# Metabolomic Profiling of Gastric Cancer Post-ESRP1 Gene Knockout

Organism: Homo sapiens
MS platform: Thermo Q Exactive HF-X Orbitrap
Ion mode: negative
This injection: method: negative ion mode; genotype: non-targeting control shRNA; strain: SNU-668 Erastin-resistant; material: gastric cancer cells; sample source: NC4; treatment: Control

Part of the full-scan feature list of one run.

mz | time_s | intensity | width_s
132.8992 | 398 | 3.0e6 | 16
444.1049 | 398 | 1.8e6 | 3
446.1017 | 398 | 1.6e6 | 3
473.2816 | 398 | 1.4e6 | 10
402.1627 | 398 | 8.4e5 | 2
383.1889 | 398 | 7.5e5 | 1
283.2638 | 398 | 3.5e5 | 4
410.7477 | 398 | 3.1e5 | 5
146.9579 | 399 | 5.1e5 | 5
199.8553 | 399 | 5.1e5 | 11
744.5534 | 399 | 4.5e5 | 4
134.8874 | 399 | 3.2e5 | 5
404.1602 | 399 | 3.1e5 | 2
517.6160 | 399 | 2.9e5 | 4
401.2398 | 399 | 1.4e6 | 12
498.2267 | 399 | 3.7e5 | 4
96.9685 | 399 | 3.0e5 | 15
374.2210 | 399 | 2.1e6 | 19
261.1372 | 399 | 4.3e5 | 10
764.5549 | 400 | 9.9e5 | 8
792.5303 | 400 | 2.4e6 | 9
802.5598 | 400 | 1.6e6 | 7
747.5646 | 400 | 1.3e6 | 7
742.5382 | 400 | 8.3e5 | 6
376.2178 | 400 | 7.2e5 | 12
171.0655 | 400 | 3.5e5 | 13
359.0746 | 400 | 2.9e5 | 25
737.5361 | 401 | 2.7e6 | 7
687.5437 | 401 | 1.1e6 | 8
488.3078 | 401 | 3.8e5 | 14
795.4934 | 401 | 3.6e5 | 6
115.9144 | 401 | 3.2e5 | 4
192.0659 | 401 | 5.3e5 | 5
850.4876 | 401 | 4.9e5 | 10
173.0811 | 401 | 3.1e5 | 26
131.0339 | 401 | 2.9e5 | 8
355.3213 | 402 | 4.2e5 | 1
819.5498 | 402 | 1.2e6 | 9
852.4877 | 402 | 5.0e5 | 5
236.0925 | 402 | 3.2e5 | 5
195.8202 | 402 | 3.2e5 | 3
487.3048 | 403 | 1.6e6 | 7
514.3234 | 403 | 1.6e6 | 8
197.0216 | 403 | 1.2e6 | 52
375.2244 | 403 | 5.1e5 | 9
165.0185 | 403 | 7.2e5 | 19
845.5647 | 403 | 5.7e5 | 6
489.3015 | 403 | 5.2e5 | 6
171.8307 | 403 | 4.1e5 | 16
860.5184 | 403 | 2.8e5 | 6
766.5151 | 404 | 2.2e6 | 9
818.5465 | 404 | 1.1e6 | 9
820.5505 | 404 | 1.0e6 | 9
828.5746 | 404 | 7.7e5 | 6
182.9879 | 404 | 6.8e5 | 16
190.0537 | 404 | 6.7e5 | 7
611.3104 | 404 | 5.9e5 | 8
202.1078 | 404 | 5.6e5 | 5
146.9578 | 404 | 5.2e5 | 2
851.4915 | 404 | 3.5e5 | 9
129.0183 | 404 | 3.2e5 | 13
402.2429 | 404 | 3.1e5 | 15
173.9253 | 404 | 3.0e5 | 30
776.5434 | 404 | 1.2e6 | 7
878.5069 | 404 | 3.5e5 | 10
138.0187 | 404 | 3.2e5 | 10
142.0500 | 404 | 2.9e5 | 13
181.8367 | 405 | 3.1e6 | 37
716.5214 | 405 | 4.4e5 | 9
165.9782 | 405 | 3.5e5 | 17
381.9227 | 405 | 3.2e5 | 7
87.0076 | 405 | 3.0e5 | 18
221.0814 | 405 | 2.8e6 | 12
829.5778 | 405 | 4.2e5 | 9
303.1446 | 405 | 3.5e5 | 8
285.2432 | 405 | 2.9e5 | 14
307.2041 | 406 | 3.4e5 | 6
740.4989 | 407 | 3.1e5 | 8
877.5062 | 407 | 3.0e5 | 13
821.5539 | 407 | 2.9e5 | 9
297.1525 | 407 | 3.4e5 | 12
164.8967 | 407 | 3.1e5 | 24
158.9668 | 408 | 6.3e5 | 12
117.0183 | 408 | 3.8e5 | 40
170.8540 | 408 | 3.1e5 | 5
94.9417 | 408 | 3.0e5 | 23
158.9639 | 408 | 2.9e5 | 15
118.9232 | 409 | 1.0e6 | 20
118.9258 | 409 | 7.6e5 | 47
145.0497 | 409 | 3.9e5 | 18
116.9516 | 409 | 3.2e5 | 6
140.8715 | 409 | 3.1e5 | 5
153.9029 | 409 | 3.0e5 | 20
119.9065 | 410 | 3.5e5 | 16
132.8942 | 410 | 2.8e5 | 32
126.0298 | 410 | 7.0e5 | 23
97.9302 | 411 | 6.4e5 | 32
115.9148 | 411 | 5.0e5 | 4
129.0183 | 411 | 3.0e5 | 13
405.8184 | 411 | 3.0e5 | 6
118.0499 | 411 | 2.9e5 | 7
113.9879 | 411 | 2.9e5 | 13
465.3032 | 411 | 8.7e5 | 11
213.8887 | 411 | 4.1e5 | 23
134.8986 | 412 | 3.0e5 | 5
195.8208 | 412 | 2.9e5 | 3
431.7043 | 412 | 2.9e5 | 7
85.0032 | 412 | 3.2e5 | 5
131.0340 | 412 | 3.2e5 | 3
230.8995 | 412 | 2.9e5 | 7
438.7552 | 413 | 4.0e5 | 15
98.9480 | 413 | 4.2e5 | 26
197.7532 | 414 | 4.2e5 | 24
132.8668 | 414 | 3.1e6 | 59
134.9267 | 414 | 3.1e5 | 7
145.9303 | 414 | 2.9e5 | 16
146.9580 | 415 | 8.1e5 | 16
158.9668 | 415 | 6.9e5 | 23
134.8874 | 415 | 3.2e5 | 8
298.2464 | 415 | 3.1e5 | 3
86.0060 | 415 | 5.3e5 | 30
101.9231 | 415 | 4.4e5 | 33
99.0189 | 415 | 3.8e5 | 14
483.6712 | 415 | 3.1e5 | 4
720.4970 | 416 | 7.3e5 | 4
734.5329 | 416 | 6.1e5 | 2
721.4993 | 416 | 5.7e5 | 4
265.1477 | 416 | 3.2e5 | 10
158.9823 | 416 | 6.8e5 | 13
115.9245 | 416 | 5.0e5 | 13
544.4486 | 416 | 3.9e5 | 2
226.9625 | 416 | 3.0e5 | 13
119.9698 | 417 | 6.9e5 | 46
277.8744 | 417 | 4.2e5 | 12
183.8338 | 417 | 1.1e6 | 36
134.8962 | 418 | 1.1e6 | 10
764.5220 | 418 | 5.2e5 | 5
187.9775 | 418 | 4.1e5 | 38
179.9458 | 418 | 3.3e5 | 25
103.0390 | 418 | 3.2e5 | 6
99.0189 | 418 | 3.0e5 | 7
746.5122 | 419 | 1.2e6 | 4
178.8144 | 419 | 3.5e5 | 20
405.8184 | 419 | 2.9e5 | 9
117.9180 | 420 | 2.6e6 | 20
621.5539 | 420 | 2.9e5 | 11
461.6553 | 420 | 3.6e5 | 12
311.9743 | 420 | 3.4e5 | 18
646.5752 | 420 | 3.0e5 | 3
216.9335 | 421 | 1.2e6 | 33
218.9307 | 421 | 5.7e5 | 24
115.9243 | 421 | 5.6e5 | 3
479.7506 | 421 | 2.9e5 | 2
134.8963 | 421 | 1.0e6 | 3
158.9819 | 421 | 7.1e5 | 10
423.7897 | 421 | 4.6e5 | 23
363.8069 | 421 | 3.3e5 | 4
403.6968 | 421 | 3.1e5 | 10
115.9241 | 422 | 4.0e5 | 6
570.6459 | 422 | 3.1e5 | 5
130.0499 | 422 | 2.9e5 | 13
688.4910 | 422 | 3.9e5 | 5
362.7013 | 422 | 3.2e5 | 12
238.9311 | 422 | 2.8e5 | 8
714.5066 | 423 | 7.8e5 | 5
116.9509 | 423 | 3.2e5 | 14
98.9380 | 423 | 1.1e6 | 26
740.5226 | 423 | 8.9e5 | 4
145.9488 | 423 | 7.3e5 | 40
247.8898 | 423 | 4.7e5 | 29
304.8320 | 423 | 3.2e5 | 7
145.9226 | 423 | 8.1e5 | 24
169.8332 | 423 | 7.3e5 | 27
131.9146 | 423 | 7.1e5 | 33
179.8915 | 423 | 7.1e5 | 17
150.8887 | 423 | 4.7e5 | 26
132.8992 | 424 | 3.3e6 | 6
179.8397 | 424 | 3.3e6 | 49
128.9585 | 424 | 1.5e6 | 41
115.9414 | 424 | 8.2e5 | 28
171.8307 | 424 | 5.2e5 | 11
134.9267 | 424 | 3.5e5 | 8
134.8872 | 424 | 3.4e5 | 3
169.8626 | 424 | 2.2e6 | 20
171.8597 | 424 | 1.6e6 | 12
748.5277 | 424 | 1.4e6 | 4
170.8628 | 424 | 3.6e5 | 10
134.0462 | 424 | 3.5e5 | 36
157.9834 | 424 | 3.3e5 | 6
436.7582 | 424 | 3.2e5 | 7
197.9625 | 424 | 2.9e5 | 4
226.9624 | 424 | 2.9e5 | 12
258.9005 | 425 | 1.3e6 | 12
136.8977 | 425 | 5.4e5 | 6
201.8584 | 425 | 4.2e5 | 8
722.5118 | 425 | 2.5e6 | 4
200.8582 | 425 | 1.7e6 | 8
134.8964 | 425 | 1.3e6 | 2
158.9396 | 425 | 8.9e5 | 26
134.9233 | 425 | 8.2e5 | 30
115.9241 | 425 | 5.0e5 | 11
257.8184 | 425 | 4.1e5 | 31
807.4876 | 425 | 3.8e5 | 4
195.7617 | 425 | 2.8e5 | 7
115.8972 | 426 | 1.2e6 | 18
158.9824 | 426 | 6.8e5 | 13
780.4690 | 426 | 4.6e5 | 4
231.9312 | 426 | 3.3e5 | 11
161.9127 | 426 | 3.0e6 | 36
167.8359 | 426 | 8.1e5 | 14
255.8218 | 426 | 3.8e5 | 13
259.9007 | 426 | 3.2e5 | 8
106.0400 | 427 | 5.0e5 | 8
146.9556 | 427 | 3.4e5 | 3
180.8411 | 427 | 3.1e5 | 28
264.8800 | 428 | 6.2e5 | 31
158.9684 | 428 | 5.3e5 | 4
213.8886 | 428 | 3.0e5 | 7
572.4803 | 429 | 1.2e6 | 3
262.8830 | 429 | 1.0e6 | 34
599.4992 | 429 | 9.2e5 | 3
363.8342 | 429 | 6.4e5 | 25
289.9019 | 429 | 5.3e5 | 25
410.7474 | 429 | 5.1e5 | 22
239.8579 | 429 | 5.0e5 | 13
115.9146 | 429 | 5.0e5 | 4
92.9111 | 429 | 4.6e5 | 12
305.8756 | 429 | 4.2e5 | 27
514.6842 | 429 | 4.1e5 | 30
570.6456 | 429 | 3.7e5 | 12
346.8438 | 429 | 3.1e5 | 5
132.8991 | 429 | 2.8e6 | 2
277.8743 | 429 | 4.4e5 | 12
603.5823 | 429 | 3.7e5 | 9
546.6326 | 429 | 3.2e5 | 14
82.9847 | 429 | 3.0e5 | 46
178.8144 | 429 | 2.9e5 | 7
320.8414 | 430 | 1.3e6 | 32
349.8573 | 430 | 4.0e5 | 21
413.7334 | 430 | 3.9e5 | 12
405.8185 | 430 | 3.2e5 | 9
495.7245 | 430 | 3.0e5 | 4
496.7134 | 430 | 3.0e5 | 4
322.8384 | 430 | 1.3e6 | 31
138.8744 | 430 | 8.9e5 | 37
378.7998 | 430 | 5.9e5 | 6
386.7147 | 430 | 4.5e5 | 31
745.4998 | 430 | 3.6e5 | 10
572.6432 | 430 | 3.1e5 | 20
159.0126 | 431 | 1.0e6 | 11
347.8601 | 431 | 5.5e5 | 27
115.9245 | 431 | 4.8e5 | 7
421.7924 | 431 | 4.6e5 | 23
217.9006 | 431 | 3.7e5 | 31
590.6139 | 431 | 3.2e5 | 9
324.8354 | 431 | 5.2e5 | 19
437.7662 | 431 | 3.1e5 | 8
479.7507 | 431 | 2.9e5 | 9
146.9315 | 432 | 1.7e6 | 50
146.9993 | 432 | 1.2e6 | 12
487.6659 | 432 | 6.2e5 | 16
147.9692 | 432 | 5.8e5 | 8
456.7263 | 432 | 5.1e5 | 20
365.8311 | 432 | 4.9e5 | 12
164.9372 | 432 | 3.9e5 | 25
563.5951 | 432 | 3.9e5 | 14
230.8994 | 432 | 3.7e5 | 14
100.9141 | 432 | 3.3e5 | 16
407.8156 | 432 | 3.3e5 | 18
233.1542 | 432 | 3.1e5 | 16
293.8227 | 432 | 2.2e6 | 32
371.7490 | 432 | 1.0e6 | 26
427.7103 | 432 | 9.0e5 | 23
485.6686 | 432 | 6.1e5 | 12
543.6266 | 432 | 5.0e5 | 14
411.7363 | 432 | 4.9e5 | 20
288.8582 | 432 | 3.4e5 | 13
313.8802 | 432 | 3.3e5 | 5
329.8540 | 432 | 3.2e5 | 9
133.9226 | 433 | 1.9e6 | 12
353.7782 | 433 | 9.7e5 | 31
380.7968 | 433 | 6.9e5 | 29
162.9121 | 433 | 5.5e5 | 35
425.7131 | 433 | 5.0e5 | 13
586.6199 | 433 | 3.8e5 | 16
469.6941 | 433 | 3.8e5 | 12
323.8104 | 433 | 3.5e5 | 16
539.7063 | 433 | 3.1e5 | 13
219.8321 | 433 | 3.0e5 | 7
698.5114 | 433 | 3.0e5 | 4
615.6354 | 433 | 2.9e5 | 3
177.9048 | 433 | 2.9e6 | 50
243.9527 | 433 | 2.7e6 | 31
204.9240 | 433 | 2.2e6 | 35
179.9019 | 433 | 2.1e6 | 38
336.8154 | 433 | 1.7e6 | 29
278.8569 | 433 | 9.8e5 | 30
231.9431 | 433 | 9.8e5 | 26
454.7290 | 433 | 7.8e5 | 11
470.7030 | 433 | 7.2e5 | 21
220.8980 | 433 | 6.3e5 | 21
452.7318 | 433 | 5.9e5 | 11
292.8063 | 433 | 5.8e5 | 10
276.8323 | 433 | 5.8e5 | 9
303.8512 | 433 | 5.4e5 | 11
197.8572 | 433 | 4.8e5 | 5
158.9847 | 433 | 4.6e5 | 12
526.6643 | 433 | 3.7e5 | 19
483.6714 | 433 | 3.2e5 | 16
130.9912 | 434 | 3.0e6 | 27
266.8037 | 434 | 2.1e6 | 29
148.9692 | 434 | 1.9e6 | 51
338.8123 | 434 | 1.7e6 | 31
237.8609 | 434 | 1.5e6 | 30
396.7707 | 434 | 1.2e6 | 27
220.8706 | 434 | 7.0e5 | 12
340.8094 | 434 | 6.8e5 | 26
294.8034 | 434 | 6.7e5 | 12
278.8294 | 434 | 6.7e5 | 12
528.6613 | 434 | 6.0e5 | 12
236.8447 | 434 | 5.5e5 | 14
512.6872 | 434 | 5.4e5 | 14
340.7357 | 434 | 5.4e5 | 15
304.8321 | 434 | 4.7e5 | 7
518.6048 | 434 | 4.6e5 | 8
315.7876 | 434 | 4.5e5 | 19
142.9280 | 434 | 4.4e5 | 10
146.9744 | 434 | 3.9e5 | 9
677.5146 | 434 | 3.7e5 | 8
244.9527 | 434 | 3.5e5 | 23
617.5592 | 434 | 3.2e5 | 19
547.6207 | 434 | 3.1e5 | 6
377.7836 | 434 | 3.1e5 | 7
140.8715 | 434 | 3.0e5 | 25
363.8067 | 434 | 2.9e5 | 9
295.8195 | 434 | 2.8e6 | 30
297.8166 | 434 | 1.5e6 | 29
394.7737 | 434 | 8.5e5 | 22
206.9210 | 434 | 8.5e5 | 26
326.7592 | 434 | 8.2e5 | 26
160.9145 | 434 | 7.3e5 | 27
355.7750 | 434 | 6.8e5 | 15
243.8990 | 434 | 6.7e5 | 8
351.7810 | 434 | 6.4e5 | 26
530.6586 | 434 | 5.5e5 | 11
420.6595 | 434 | 5.2e5 | 8
170.9434 | 434 | 5.2e5 | 49
305.8483 | 434 | 4.8e5 | 9
516.6079 | 434 | 4.8e5 | 9
296.8004 | 434 | 4.1e5 | 12
228.9024 | 434 | 4.1e5 | 17
280.8263 | 434 | 4.0e5 | 13
438.7550 | 434 | 3.8e5 | 12
299.8136 | 434 | 3.8e5 | 25
592.5376 | 434 | 3.6e5 | 17
646.5755 | 434 | 3.6e5 | 12
398.6943 | 434 | 3.4e5 | 9
286.8611 | 434 | 3.3e5 | 12
440.7519 | 434 | 3.3e5 | 9
510.6900 | 434 | 2.8e5 | 5
147.9620 | 435 | 1.1e6 | 39
212.8388 | 435 | 8.3e5 | 14
255.8321 | 435 | 7.6e5 | 12
404.6854 | 435 | 4.5e5 | 29
382.7936 | 435 | 4.3e5 | 12
481.7479 | 435 | 4.1e5 | 25
352.7618 | 435 | 4.0e5 | 7
664.5466 | 435 | 3.6e5 | 3
695.4870 | 435 | 3.2e5 | 4
179.9457 | 435 | 3.2e5 | 10
235.8638 | 435 | 1.5e6 | 33
344.7301 | 435 | 8.7e5 | 24
534.5792 | 435 | 6.3e5 | 6
462.6442 | 435 | 5.1e5 | 7
321.8223 | 435 | 5.0e5 | 12
499.6454 | 435 | 4.5e5 | 12
619.5565 | 435 | 4.0e5 | 19
621.5535 | 435 | 3.5e5 | 10
596.5319 | 435 | 3.1e5 | 2
311.7936 | 435 | 3.3e6 | 30
163.8963 | 435 | 3.3e6 | 10
268.8008 | 435 | 3.2e6 | 34
270.7979 | 435 | 2.0e6 | 30
369.7519 | 435 | 1.6e6 | 24
342.7331 | 435 | 1.4e6 | 17
253.8350 | 435 | 1.3e6 | 32
224.8187 | 435 | 1.1e6 | 8
443.6843 | 435 | 1.1e6 | 10
445.6814 | 435 | 9.7e5 | 10
367.7548 | 435 | 9.5e5 | 20
429.7072 | 435 | 9.3e5 | 15
288.7689 | 435 | 9.2e5 | 10
120.9267 | 435 | 8.8e5 | 40
228.8129 | 435 | 8.6e5 | 13
272.7949 | 435 | 8.0e5 | 10
158.9780 | 435 | 7.5e5 | 6
402.6883 | 435 | 7.4e5 | 10
458.6500 | 435 | 7.0e5 | 7
561.5980 | 435 | 6.7e5 | 9
234.8476 | 435 | 6.5e5 | 6
